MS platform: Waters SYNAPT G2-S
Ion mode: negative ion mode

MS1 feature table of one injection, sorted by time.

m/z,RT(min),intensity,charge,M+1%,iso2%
324.093,0.72,2.0e3,-,-,-
249.022,0.72,2.0e3,-,-,-
323.028,0.72,1.9e3,-,-,-
87.009,0.72,1.4e3,-,-,-
124.992,0.72,1.3e3,-,-,-
253.050,0.72,1.1e3,-,-,-
343.995,0.72,1.0e3,-,-,-
355.088,0.72,7.7e2,-,-,-
101.024,0.74,3.4e3,-,-,-
308.098,0.74,3.2e3,-,-,-
376.101,0.74,3.1e3,-,-,-
125.005,0.74,2.7e3,-,-,-
202.036,0.74,2.5e3,-,-,-
99.009,0.74,1.5e3,-,-,-
106.981,0.74,1.5e3,-,-,-
381.110,0.74,1.4e3,-,-,-
306.081,0.74,1.4e3,-,-,-
288.975,0.74,1.4e3,-,-,-
80.965,0.74,1.3e3,-,-,-
758.995,0.74,1.2e3,-,-,-
131.035,0.74,8.3e2,-,-,-
59.014,0.74,7.7e2,-,-,-
85.029,0.74,6.9e2,-,-,-
116.036,0.74,4.6e2,-,-,-
102.056,0.77,3.0e3,-,-,-
460.165,0.77,1.8e3,-,-,-
119.035,0.77,1.6e3,-,-,-
164.038,0.77,1.3e3,-,-,-
254.033,0.77,1.1e3,-,-,-
149.046,0.77,9.3e2,-,-,-
220.082,0.77,6.6e2,-,-,-
235.039,0.77,6.1e2,-,-,-
109.041,0.77,4.9e2,-,-,-
187.072,0.79,2.8e3,-,-,-
437.083,0.79,2.8e3,-,-,-
425.124,0.79,2.7e3,-,-,-
244.065,0.79,2.5e3,-,-,-
418.097,0.79,2.4e3,-,-,-
159.030,0.79,2.4e3,-,-,-
139.985,0.79,2.2e3,-,-,-
272.077,0.79,1.8e3,-,-,-
170.046,0.79,1.8e3,-,-,-
182.013,0.79,1.7e3,-,-,-
182.046,0.79,1.7e3,-,-,-
307.114,0.79,1.4e3,-,-,-
321.130,0.79,1.2e3,-,-,-
71.014,0.79,1.1e3,-,-,-
268.049,0.79,1.1e3,-,-,-
324.037,0.79,9.5e2,-,-,-
610.164,0.79,9.1e2,-,-,-
405.113,0.79,9.1e2,-,-,-
467.097,0.79,9.1e2,-,-,-
293.098,0.79,8.8e2,-,-,-
132.030,0.79,8.7e2,-,-,-
302.036,0.79,8.0e2,-,-,-
391.102,0.79,6.8e2,-,-,-
117.019,0.79,6.7e2,-,-,-
197.941,0.79,5.6e2,-,-,-
114.020,0.79,4.7e2,-,-,-
277.074,0.80,2.5e3,-,-,-
293.042,0.80,2.3e3,-,-,-
272.088,0.80,2.1e3,-,-,-
147.030,0.80,1.8e3,-,-,-
265.084,0.80,1.3e3,-,-,-
163.040,0.80,1.1e3,-,-,-
196.073,0.80,1.1e3,-,-,-
127.051,0.80,1.1e3,-,-,-
202.083,0.80,1.0e3,-,-,-
258.058,0.80,9.7e2,-,-,-
173.094,0.80,8.3e2,-,-,-
257.075,0.82,3.2e3,-,-,-
118.051,0.82,3.1e3,-,-,-
216.049,0.82,2.9e3,-,-,-
333.093,0.82,2.6e3,-,-,-
289.051,0.82,2.6e3,-,-,-
168.028,0.82,2.2e3,-,-,-
280.042,0.82,2.0e3,-,-,-
131.046,0.82,1.6e3,-,-,-
315.025,0.82,1.3e3,-,-,-
593.191,0.82,1.2e3,-,-,-
292.058,0.82,1.1e3,-,-,-
218.011,0.82,8.0e2,-,-,-
74.025,0.82,5.6e2,-,-,-
257.112,0.84,2.6e3,-,-,-
148.044,0.84,1.9e3,-,-,-
104.036,0.84,1.5e3,-,-,-
244.060,0.84,1.2e3,-,-,-
242.101,0.85,2.3e3,-,-,-
191.995,0.85,1.8e3,-,-,-
216.031,0.85,1.6e3,-,-,-
172.985,0.85,1.4e3,-,-,-
186.039,0.85,1.1e3,-,-,-
420.974,0.85,1.1e3,-,-,-
88.041,0.85,9.8e2,-,-,-
243.097,0.85,8.7e2,-,-,-
327.969,0.85,8.6e2,-,-,-
248.053,0.85,6.9e2,-,-,-
114.056,0.85,5.8e2,-,-,-
488.961,0.85,5.0e2,-,-,-
145.098,0.87,3.3e3,-,-,-
198.075,0.87,2.9e3,-,-,-
360.974,0.87,2.6e3,-,-,-
213.086,0.87,2.2e3,-,-,-
444.935,0.87,1.9e3,-,-,-
156.028,0.87,1.3e3,-,-,-
324.934,0.87,1.2e3,-,-,-
131.083,0.87,1.1e3,-,-,-
688.830,0.87,1.1e3,-,-,-
199.071,0.87,1.1e3,-,-,-
327.993,0.87,9.5e2,-,-,-
395.980,0.87,9.0e2,-,-,-
864.738,0.87,8.5e2,-,-,-
654.787,0.87,7.8e2,-,-,-
93.046,0.87,7.4e2,-,-,-
984.740,0.87,7.0e2,-,-,-
349.060,0.87,5.4e2,-,-,-
352.004,0.87,4.8e2,-,-,-
644.806,0.87,4.7e2,-,-,-
333.030,0.87,3.7e2,-,-,-
281.248,0.87,3.4e2,-,-,-
376.947,0.89,3.1e3,-,-,-
184.059,0.89,2.8e3,-,-,-
176.044,0.89,2.6e3,-,-,-
584.805,0.89,2.5e3,-,-,-
392.922,0.89,2.1e3,-,-,-
528.895,0.89,1.9e3,-,-,-
364.869,0.89,1.7e3,-,-,-
460.909,0.89,1.7e3,-,-,-
544.870,0.89,1.5e3,-,-,-
736.753,0.89,1.4e3,-,-,-
240.973,0.89,1.3e3,-,-,-
320.034,0.89,1.2e3,-,-,-
452.922,0.89,1.2e3,-,-,-
820.716,0.89,1.1e3,-,-,-
848.763,0.89,1.1e3,-,-,-
350.895,0.89,1.1e3,-,-,-
476.882,0.89,9.8e2,-,-,-
696.818,0.89,9.6e2,-,-,-
137.036,0.89,8.9e2,-,-,-
336.007,0.89,8.8e2,-,-,-
266.932,0.89,8.5e2,-,-,-
604.871,0.89,7.9e2,-,-,-
722.775,0.89,7.9e2,-,-,-
932.727,0.89,7.9e2,-,-,-
1160.649,0.89,6.9e2,-,-,-
408.895,0.89,6.9e2,-,-,-
976.748,0.89,6.7e2,-,-,-
252.047,0.89,6.5e2,-,-,-
1060.714,0.89,6.4e2,-,-,-
672.856,0.89,6.2e2,-,-,-
588.896,0.89,6.2e2,-,-,-
968.761,0.89,5.1e2,-,-,-
656.883,0.89,4.8e2,-,-,-
306.919,0.89,4.5e2,-,-,-
468.896,0.91,3.4e3,-,-,-
384.935,0.91,3.2e3,-,-,-
568.830,0.91,3.2e3,-,-,-
196.947,0.91,3.0e3,-,-,-
280.908,0.91,2.9e3,-,-,-
552.857,0.91,2.7e3,-,-,-
636.817,0.91,2.7e3,-,-,-
652.791,0.91,2.7e3,-,-,-
128.960,0.91,2.5e3,-,-,-
804.738,0.91,2.1e3,-,-,-
788.767,0.91,2.1e3,-,-,-
720.778,0.91,2.1e3,-,-,-
432.856,0.91,2.1e3,-,-,-
244.032,0.91,1.9e3,-,-,-
536.883,0.91,1.8e3,-,-,-
872.726,0.91,1.8e3,-,-,-
704.805,0.91,1.7e3,-,-,-
612.856,0.91,1.6e3,-,-,-
940.713,0.91,1.6e3,-,-,-
516.817,0.91,1.5e3,-,-,-
668.765,0.91,1.5e3,-,-,-
856.752,0.91,1.5e3,-,-,-
888.698,0.91,1.4e3,-,-,-
772.791,0.91,1.4e3,-,-,-
628.830,0.91,1.2e3,-,-,-
596.883,0.91,1.2e3,-,-,-
312.018,0.91,1.2e3,-,-,-
680.844,0.91,1.2e3,-,-,-
764.804,0.91,1.2e3,-,-,-
956.687,0.91,1.1e3,-,-,-
222.049,0.91,1.1e3,-,-,-
486.870,0.91,1.1e3,-,-,-
334.921,0.91,1.0e3,-,-,-
972.659,0.91,9.2e2,-,-,-
560.844,0.91,9.2e2,-,-,-
1000.714,0.91,8.6e2,-,-,-
1024.674,0.91,8.4e2,-,-,-
832.789,0.91,8.4e2,-,-,-
752.724,0.91,8.1e2,-,-,-
580.910,0.91,7.9e2,-,-,-
816.816,0.91,7.7e2,-,-,-
748.831,0.91,7.5e2,-,-,-
900.780,0.91,7.4e2,-,-,-
790.764,0.91,7.2e2,-,-,-
664.869,0.91,7.1e2,-,-,-
738.751,0.91,6.9e2,-,-,-
992.721,0.91,6.6e2,-,-,-
260.006,0.91,6.6e2,-,-,-
906.672,0.91,6.0e2,-,-,-
756.815,0.91,5.8e2,-,-,-
380.005,0.91,5.6e2,-,-,-
1068.705,0.91,5.5e2,-,-,-
411.953,0.91,5.4e2,-,-,-
1036.755,0.91,5.4e2,-,-,-
496.947,0.91,5.2e2,-,-,-
403.994,0.91,4.7e2,-,-,-
934.727,0.91,4.7e2,-,-,-
1192.595,0.91,4.4e2,-,-,-
463.967,0.91,4.1e2,-,-,-
388.020,0.91,3.9e2,-,-,-
479.939,0.91,3.8e2,-,-,-
471.982,0.91,3.7e2,-,-,-
620.843,0.92,2.1e3,-,-,-
840.780,0.92,9.9e2,1,32,-
570.830,0.92,9.7e2,-,-,-
924.736,0.92,9.4e2,-,-,-
836.685,0.92,7.7e2,-,-,-
1176.627,0.92,6.9e2,-,-,-
238.932,0.92,6.2e2,-,-,-
858.753,0.92,5.7e2,-,-,-
531.952,0.92,3.7e2,-,-,-
242.943,0.95,2.1e3,-,-,-
130.966,0.95,1.4e3,-,-,-
102.957,0.95,6.5e2,-,-,-
218.983,0.97,1.1e3,-,-,-
222.984,0.97,6.1e2,-,-,-
150.916,0.97,3.9e2,-,-,-
180.879,0.99,6.6e2,-,-,-
308.982,0.99,5.2e2,-,-,-
194.905,0.99,5.2e2,-,-,-
171.006,0.99,5.0e2,-,-,-
206.002,0.99,3.4e2,-,-,-
377.086,1.00,1.6e3,1,14,-
236.021,1.00,9.7e2,-,-,-
178.881,1.00,9.4e2,-,-,-
146.046,1.00,5.3e2,-,-,-
154.997,1.00,3.7e2,-,-,-
282.958,1.00,3.4e2,-,-,-
343.994,1.02,6.9e2,-,-,-
606.073,1.02,6.2e2,-,-,-
347.039,1.02,4.8e2,-,-,-
228.085,1.05,1.8e3,-,-,-
161.046,1.05,4.6e2,-,-,-
362.049,1.05,3.6e2,-,-,-
92.026,1.07,3.5e3,-,-,-
247.045,1.07,2.2e3,-,-,-
116.072,1.07,2.1e3,-,-,-
275.031,1.07,1.3e3,-,-,-
129.019,1.07,1.0e3,-,-,-
115.004,1.07,9.8e2,-,-,-
341.108,1.07,4.6e2,-,-,-
196.027,1.07,3.7e2,-,-,-
309.046,1.09,1.4e3,-,-,-
133.015,1.09,1.3e3,-,-,-
147.030,1.09,1.0e3,-,-,-
300.035,1.09,9.5e2,-,-,-
418.097,1.09,7.4e2,-,-,-
331.090,1.09,4.7e2,-,-,-
341.036,1.09,4.1e2,-,-,-
291.994,1.09,3.6e2,-,-,-
162.894,1.09,3.4e2,-,-,-
308.097,1.09,3.4e2,-,-,-
671.076,1.11,2.6e3,1,28,19
351.056,1.11,1.9e3,1,28,-
649.095,1.11,1.8e3,1,46,-
687.044,1.11,1.7e3,-,-,-
294.977,1.11,1.1e3,-,-,-
298.022,1.11,1.0e3,-,-,-
341.015,1.11,9.9e2,-,-,-
177.041,1.11,8.7e2,-,-,-
397.034,1.11,8.5e2,-,-,-
482.108,1.11,8.3e2,-,-,-
316.959,1.11,7.6e2,-,-,-
310.100,1.11,7.3e2,-,-,-
353.008,1.11,7.1e2,-,-,-
322.058,1.11,5.5e2,-,-,-
735.048,1.11,3.6e2,-,-,-
441.088,1.13,2.4e3,1,25,-
354.082,1.13,2.1e3,-,-,-
188.056,1.13,1.7e3,-,-,-
665.062,1.13,1.6e3,1,27,26
398.045,1.13,1.5e3,-,-,-
693.061,1.13,1.5e3,1,33,-
208.984,1.13,9.1e2,-,-,-
304.060,1.13,7.5e2,-,-,-
709.025,1.13,4.7e2,-,-,-
250.951,1.13,4.6e2,-,-,-
173.008,1.13,3.9e2,-,-,-
206.961,1.13,3.5e2,-,-,-
306.076,1.15,1.4e3,-,-,-
304.102,1.15,9.1e2,-,-,-
134.048,1.15,8.4e2,-,-,-
417.077,1.15,8.3e2,-,-,-
240.995,1.15,6.8e2,-,-,-
338.047,1.15,4.2e2,-,-,-
795.177,1.17,2.6e3,1,34,-
272.089,1.17,1.8e3,-,-,-
817.158,1.17,1.6e3,1,29,31
341.079,1.17,1.6e3,-,-,-
386.094,1.17,8.3e2,-,-,-
306.065,1.17,6.1e2,-,-,-
688.047,1.17,5.3e2,-,-,-
254.079,1.17,4.6e2,-,-,-
811.141,1.17,3.8e2,-,-,-
342.986,1.19,1.0e3,-,-,-
401.019,1.19,9.5e2,-,-,-
577.094,1.19,5.8e2,-,-,-
331.071,1.19,5.4e2,-,-,-
327.050,1.19,4.7e2,-,-,-
849.095,1.19,4.5e2,-,-,-
96.970,1.19,4.2e2,-,-,-
182.046,1.19,3.6e2,-,-,-
827.110,1.19,3.4e2,-,-,-
152.035,1.20,3.5e3,-,-,-
333.094,1.20,2.7e3,1,18,-
298.069,1.20,2.4e3,-,-,-
333.031,1.20,2.4e3,-,-,-
311.049,1.20,2.3e3,-,-,-
396.138,1.20,2.3e3,-,-,-
153.031,1.20,2.2e3,-,-,-
111.020,1.20,1.8e3,-,-,-
140.036,1.20,1.7e3,-,-,-
490.080,1.20,1.2e3,-,-,-
355.076,1.20,1.1e3,-,-,-
533.121,1.20,1.1e3,-,-,-
464.126,1.20,1.0e3,-,-,-
839.139,1.20,1.0e3,-,-,-
428.076,1.20,7.8e2,-,-,-
374.156,1.20,7.8e2,-,-,-
486.109,1.20,7.5e2,-,-,-
347.110,1.20,6.1e2,-,-,-
122.025,1.20,6.0e2,-,-,-
395.003,1.20,5.5e2,-,-,-
418.120,1.20,5.4e2,-,-,-
377.056,1.20,5.3e2,-,-,-
332.957,1.20,4.8e2,-,-,-
558.133,1.20,4.6e2,-,-,-
424.135,1.22,2.6e3,1,23,-
446.117,1.22,1.6e3,1,31,-
320.051,1.22,8.8e2,-,-,-
743.186,1.22,5.7e2,-,-,-
549.213,1.22,5.4e2,-,-,-
484.070,1.22,4.5e2,-,-,-
504.075,1.22,4.3e2,-,-,-
341.582,1.22,4.2e2,-,-,-
292.080,1.24,3.5e3,1,16,-
306.095,1.24,2.0e3,1,25,-
119.050,1.24,1.3e3,-,-,-
427.086,1.24,1.2e3,-,-,-
238.025,1.24,1.2e3,-,-,-
492.109,1.24,1.0e3,-,-,-
423.112,1.24,8.4e2,-,-,-
880.145,1.24,7.3e2,-,-,-
395.112,1.24,7.0e2,-,-,-
327.062,1.24,5.5e2,-,-,-
263.098,1.24,4.9e2,-,-,-
233.087,1.24,4.6e2,-,-,-
874.125,1.24,4.3e2,-,-,-
338.023,1.24,4.2e2,-,-,-
300.023,1.24,4.0e2,-,-,-
93.034,1.24,3.9e2,-,-,-
346.000,1.24,3.8e2,-,-,-
252.088,1.24,3.8e2,-,-,-
486.219,1.25,1.4e3,-,-,-
495.195,1.25,1.0e3,-,-,-
401.130,1.25,8.9e2,-,-,-
270.035,1.25,8.1e2,-,-,-
496.173,1.25,7.9e2,-,-,-
411.088,1.25,6.8e2,-,-,-
355.124,1.25,6.7e2,-,-,-
147.068,1.25,6.4e2,-,-,-
518.154,1.25,5.8e2,-,-,-
101.025,1.25,4.9e2,-,-,-
328.057,1.25,4.5e2,-,-,-
243.103,1.25,4.4e2,-,-,-
545.173,1.25,4.2e2,-,-,-
491.099,1.25,3.8e2,-,-,-
382.047,1.25,3.6e2,-,-,-
215.054,1.27,1.0e3,-,-,-
555.109,1.27,6.5e2,-,-,-
281.112,1.27,5.3e2,-,-,-
267.145,1.27,5.2e2,-,-,-
508.200,1.27,4.6e2,-,-,-
554.205,1.27,4.6e2,-,-,-
250.046,1.27,4.2e2,-,-,-
342.056,1.27,3.9e2,-,-,-
283.127,1.29,2.1e3,-,-,-
117.020,1.29,9.9e2,-,-,-
130.052,1.29,9.1e2,-,-,-
407.082,1.29,8.0e2,-,-,-
463.164,1.29,5.9e2,-,-,-
395.176,1.29,4.3e2,-,-,-
270.096,1.29,3.7e2,-,-,-
334.078,1.32,8.8e2,-,-,-
445.155,1.32,7.2e2,-,-,-
257.120,1.33,1.1e3,-,-,-
